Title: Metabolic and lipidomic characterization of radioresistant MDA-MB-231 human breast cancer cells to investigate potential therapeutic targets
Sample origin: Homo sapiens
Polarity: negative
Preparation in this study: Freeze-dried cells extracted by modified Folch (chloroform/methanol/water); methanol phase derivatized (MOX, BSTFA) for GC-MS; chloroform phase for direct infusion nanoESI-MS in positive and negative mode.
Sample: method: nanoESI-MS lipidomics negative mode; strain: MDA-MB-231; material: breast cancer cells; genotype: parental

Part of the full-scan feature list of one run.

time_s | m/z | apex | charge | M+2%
33 | 773.6 | 2.3e3 | - | -
33 | 1086.1 | 2.3e3 | - | -
33 | 1090.7 | 2.1e3 | - | -
33 | 634.6 | 2.1e3 | - | -
33 | 813.4 | 2.0e3 | - | -
33 | 782.9 | 1.7e3 | - | -
33 | 1096.5 | 1.6e3 | - | -
33 | 868.5 | 1.5e3 | - | -
33 | 1110.6 | 1.2e3 | - | -
33 | 666.2 | 2.8e3 | - | -
33 | 1085.5 | 2.7e3 | - | -
33 | 579.4 | 2.4e3 | - | -
33 | 764.5 | 2.4e3 | - | -
33 | 655.8 | 1.7e3 | - | -
33 | 841.7 | 1.7e3 | - | -
33 | 1030.9 | 1.6e3 | 1 | -
33 | 874.5 | 1.6e3 | - | -
34 | 1065.5 | 3.4e3 | - | -
34 | 615.4 | 3.2e3 | - | -
34 | 599.7 | 2.8e3 | - | -
34 | 635.3 | 2.5e3 | - | -
34 | 1061.1 | 2.4e3 | - | -
34 | 1012.1 | 2.4e3 | - | -
34 | 817.9 | 2.4e3 | - | -
34 | 1014.9 | 2.3e3 | - | -
34 | 655.1 | 2.2e3 | - | -
34 | 642.4 | 2.1e3 | - | -
34 | 618.9 | 2.1e3 | - | -
34 | 884.5 | 2.0e3 | - | -
34 | 523.1 | 1.9e3 | - | -
34 | 1084.2 | 1.6e3 | - | -
34 | 1057.9 | 1.6e3 | - | -
34 | 826.5 | 1.5e3 | - | -
34 | 632.0 | 3.2e3 | - | -
34 | 593.1 | 3.1e3 | - | -
34 | 745.6 | 3.0e3 | - | -
34 | 746.6 | 2.9e3 | - | -
34 | 556.2 | 2.7e3 | - | -
34 | 721.5 | 2.5e3 | - | -
34 | 749.5 | 2.4e3 | - | -
34 | 1093.6 | 1.9e3 | - | -
34 | 847.6 | 1.8e3 | - | -
34 | 872.1 | 1.6e3 | - | -
34 | 524.2 | 1.6e3 | - | -
34 | 693.5 | 1.5e3 | - | -
34 | 708.2 | 1.2e3 | - | -
34 | 508.6 | 4.0e3 | - | -
34 | 640.0 | 3.4e3 | - | -
34 | 816.4 | 2.5e3 | - | -
34 | 1058.8 | 2.2e3 | - | -
34 | 483.9 | 1.9e3 | - | -
34 | 772.3 | 1.8e3 | - | -
34 | 909.5 | 1.6e3 | - | -
34 | 839.5 | 1.5e3 | - | -
34 | 999.7 | 1.3e3 | - | -
34 | 1077.8 | 1.2e3 | - | -
34 | 774.6 | 3.0e3 | - | -
34 | 641.1 | 3.0e3 | - | -
34 | 623.4 | 2.3e3 | - | -
34 | 794.5 | 2.2e3 | - | -
34 | 813.6 | 2.2e3 | - | -
34 | 763.2 | 2.2e3 | - | -
34 | 841.5 | 2.1e3 | - | -
34 | 633.4 | 2.1e3 | - | -
34 | 1087.9 | 2.0e3 | - | -
34 | 986.6 | 1.8e3 | - | -
34 | 1090.9 | 1.7e3 | - | -
34 | 772.6 | 1.6e3 | - | -
34 | 769.6 | 1.5e3 | - | -
34 | 627.8 | 1.4e3 | - | -
34 | 552.2 | 3.9e3 | 1 | -
34 | 792.7 | 3.4e3 | - | -
34 | 1012.5 | 3.3e3 | - | -
34 | 592.7 | 3.2e3 | - | -
34 | 832.0 | 3.1e3 | - | -
34 | 621.8 | 2.3e3 | - | -
34 | 865.0 | 2.1e3 | - | -
34 | 643.1 | 1.9e3 | - | -
34 | 857.4 | 1.9e3 | - | -
34 | 830.1 | 1.7e3 | - | -
34 | 647.0 | 1.5e3 | - | -
34 | 654.2 | 1.4e3 | - | -
34 | 933.8 | 1.3e3 | - | -
34 | 784.2 | 3.8e3 | - | -
34 | 551.3 | 3.5e3 | - | -
34 | 606.2 | 3.2e3 | - | -
34 | 532.9 | 3.2e3 | - | -
34 | 618.3 | 3.1e3 | - | -
34 | 859.7 | 3.0e3 | - | -
34 | 748.1 | 3.0e3 | - | -
34 | 613.2 | 2.9e3 | - | -
34 | 866.4 | 2.2e3 | - | -
34 | 658.7 | 2.0e3 | - | -
34 | 773.5 | 2.0e3 | - | -
34 | 821.6 | 2.0e3 | - | -
34 | 647.7 | 1.9e3 | - | -
34 | 605.3 | 1.8e3 | - | -
34 | 1071.0 | 1.8e3 | 1 | -
34 | 821.4 | 1.7e3 | - | -
34 | 660.0 | 1.7e3 | - | -
